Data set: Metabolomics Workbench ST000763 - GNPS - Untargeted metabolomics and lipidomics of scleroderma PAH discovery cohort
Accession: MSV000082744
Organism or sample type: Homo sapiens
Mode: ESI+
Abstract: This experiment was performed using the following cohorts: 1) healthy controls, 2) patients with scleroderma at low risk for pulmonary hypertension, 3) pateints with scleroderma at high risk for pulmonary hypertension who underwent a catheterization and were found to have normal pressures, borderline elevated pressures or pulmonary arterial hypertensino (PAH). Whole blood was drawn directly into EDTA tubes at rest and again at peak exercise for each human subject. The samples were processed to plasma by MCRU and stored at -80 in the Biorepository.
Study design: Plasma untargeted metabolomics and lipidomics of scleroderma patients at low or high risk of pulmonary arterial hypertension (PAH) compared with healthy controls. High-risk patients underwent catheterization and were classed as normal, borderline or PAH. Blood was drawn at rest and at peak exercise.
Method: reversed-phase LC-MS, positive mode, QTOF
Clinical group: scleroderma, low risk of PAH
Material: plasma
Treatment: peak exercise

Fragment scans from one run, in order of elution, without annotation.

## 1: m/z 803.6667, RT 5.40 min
Dominant (above 50% of base peak) | 803.659
Intermediate (10-50%) | 184.072
Minor (below 10%) | 185.076 413.266 619.463 620.467 704.523 711.534 716.516 724.537 743.461 744.460 751.525 785.568 785.610 785.660

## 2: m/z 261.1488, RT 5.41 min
Dominant (above 50% of base peak) | 98.976
Intermediate (10-50%) | 99.981 140.000 141.008 159.033 159.999 160.037 201.065
Minor (below 10%) | 54.987 100.114 140.009 141.048 160.004 162.095 177.060 219.124 220.110

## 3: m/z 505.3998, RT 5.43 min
Dominant (above 50% of base peak) | 505.402
Intermediate (10-50%) | 59.063
Minor (below 10%) | 89.081 405.270 422.242 470.373

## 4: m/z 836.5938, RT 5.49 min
Dominant (above 50% of base peak) | 778.539
Intermediate (10-50%) | 184.073 836.590
Minor (below 10%) | 600.508 651.540 776.498 805.527

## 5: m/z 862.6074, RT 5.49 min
Dominant (above 50% of base peak) | 804.554
Intermediate (10-50%) | 184.073 862.606
Minor (below 10%) | 585.526 775.570 777.517 802.524 845.494 845.551

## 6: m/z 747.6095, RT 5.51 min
Dominant (above 50% of base peak) | 747.600
Intermediate (10-50%) | 184.073 689.558
Minor (below 10%) | 491.360 729.565 729.597

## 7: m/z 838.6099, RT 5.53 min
Dominant (above 50% of base peak) | 780.553
Intermediate (10-50%) | 184.073 838.606
Minor (below 10%) | 561.517 653.552 694.445 753.510 753.533 755.533 820.621

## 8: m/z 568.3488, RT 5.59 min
Dominant (above 50% of base peak) | 551.328
Intermediate (10-50%) | 383.140 439.204 495.265 568.353
Minor (below 10%) | 327.077 437.813

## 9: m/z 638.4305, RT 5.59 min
Dominant (above 50% of base peak) | 621.312 638.432
Intermediate (10-50%) | 88.113 509.186 565.245
Minor (below 10%) | 88.077 223.051 271.198 271.212 279.121 335.176 397.056 453.127 551.324

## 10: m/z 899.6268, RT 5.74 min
Dominant (above 50% of base peak) | 899.626
Intermediate (10-50%) | 839.538 855.564
Minor (below 10%) | 100.113 184.071 532.269 533.267 558.274 558.292 559.289 725.521 725.558 736.458 756.503 756.556 757.555 778.538 779.540 800.576 838.530 854.543 854.572

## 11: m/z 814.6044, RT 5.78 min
Dominant (above 50% of base peak) | 756.554
Intermediate (10-50%) | 184.073 814.606

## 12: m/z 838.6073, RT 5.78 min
Dominant (above 50% of base peak) | 780.552
Intermediate (10-50%) | 184.073 838.606

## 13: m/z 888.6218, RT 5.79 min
Dominant (above 50% of base peak) | 628.537 830.566
Intermediate (10-50%) | 627.533
Minor (below 10%) | 184.073 341.303 342.311 703.576 756.563

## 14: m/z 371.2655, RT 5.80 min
Dominant (above 50% of base peak) | 371.264
Intermediate (10-50%) | 162.947 264.270 362.260
Minor (below 10%) | 86.097 95.087 118.920 129.054 136.933 184.066 184.076 222.022 239.142 241.178 252.150 264.297 270.162 294.212 312.193 341.731 356.263 362.769

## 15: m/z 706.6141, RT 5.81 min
Dominant (above 50% of base peak) | 184.073
Intermediate (10-50%) | 185.076 186.078
Minor (below 10%) | 125.000 187.081 688.572 704.331

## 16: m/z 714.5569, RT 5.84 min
Dominant (above 50% of base peak) | 573.486 703.571
Intermediate (10-50%) | 184.073 542.491 666.479
Minor (below 10%) | 311.262 502.503 599.485 685.018 704.579

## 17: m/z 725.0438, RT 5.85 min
Dominant (above 50% of base peak) | 542.487 666.480
Intermediate (10-50%) | 725.050
Minor (below 10%) | 86.098 520.509 666.433 723.050

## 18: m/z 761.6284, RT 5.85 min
Dominant (above 50% of base peak) | 703.574
Intermediate (10-50%) | 184.073

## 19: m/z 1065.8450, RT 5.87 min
Dominant (above 50% of base peak) | 703.569 725.551
Intermediate (10-50%) | 184.074 1065.831 1065.860
Minor (below 10%) | 542.478 666.496 703.618 779.547 782.583 783.568 783.594 804.563 805.548

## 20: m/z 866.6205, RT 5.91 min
Dominant (above 50% of base peak) | 808.572
Intermediate (10-50%) | 184.073 783.573 807.573 866.630
Minor (below 10%) | 185.076 502.325 782.564 782.593 806.524 806.555

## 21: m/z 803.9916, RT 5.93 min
Dominant (above 50% of base peak) | 621.481 745.473
Intermediate (10-50%) | 184.073 599.504 745.557 778.538
Minor (below 10%) | 146.982 502.331 503.331 619.472 620.475 645.484 646.488 743.467 744.470 744.564 746.477 756.521 756.556 757.566 763.451 779.536

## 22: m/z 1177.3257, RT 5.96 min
Dominant (above 50% of base peak) | 1177.319
Intermediate (10-50%) | 804.546 805.553
Minor (below 10%) | 369.351 404.388 583.466 621.479 707.464 708.457 725.547 728.523 745.467 746.493 751.571 766.532 767.540 768.536 782.551 790.742 806.560 828.551 1173.545

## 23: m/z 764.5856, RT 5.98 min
Dominant (above 50% of base peak) | 623.502
Intermediate (10-50%) | 184.073 706.537
Minor (below 10%) | 337.273 339.289

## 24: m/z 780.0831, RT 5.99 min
Dominant (above 50% of base peak) | 184.072
Intermediate (10-50%) | 596.474 720.462
Minor (below 10%) | 721.468 730.587 756.564 778.064 778.536

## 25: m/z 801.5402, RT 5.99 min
Dominant (above 50% of base peak) | 801.549
Intermediate (10-50%) | 219.173
Minor (below 10%) | 184.073 203.141 502.330 503.304 504.346 618.520 652.446 728.465 742.514 756.536 761.453 783.553 784.522 798.960

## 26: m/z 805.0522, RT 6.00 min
Dominant (above 50% of base peak) | 621.486 745.473
Intermediate (10-50%) | 184.072 599.509 622.492 746.479 805.043
Minor (below 10%) | 146.983 465.236 600.509 622.469 746.567 775.036

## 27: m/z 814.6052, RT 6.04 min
Dominant (above 50% of base peak) | 756.552
Intermediate (10-50%) | 184.073 629.543
Minor (below 10%) | 627.536 628.537 673.519 754.533

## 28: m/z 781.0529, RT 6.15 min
Dominant (above 50% of base peak) | 184.073 781.048
Intermediate (10-50%) | 575.498 597.482 721.478 755.534 758.568 759.567 760.567
Minor (below 10%) | 125.001 146.983 185.077 478.325 597.507 598.485 722.471 733.558 751.484 754.535 761.569 761.593 778.554

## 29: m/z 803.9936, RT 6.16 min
Dominant (above 50% of base peak) | 184.073 782.562
Intermediate (10-50%) | 621.487 745.477 758.560 783.574 784.580
Minor (below 10%) | 124.999 185.077 758.600 783.643 801.963

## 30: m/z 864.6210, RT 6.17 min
Dominant (above 50% of base peak) | 806.565
Intermediate (10-50%) | 184.073 765.527 864.614
Minor (below 10%) | 478.323 526.328 580.527 580.546 608.314 623.491 624.505 679.554 753.610 764.530 782.550 804.516 846.626
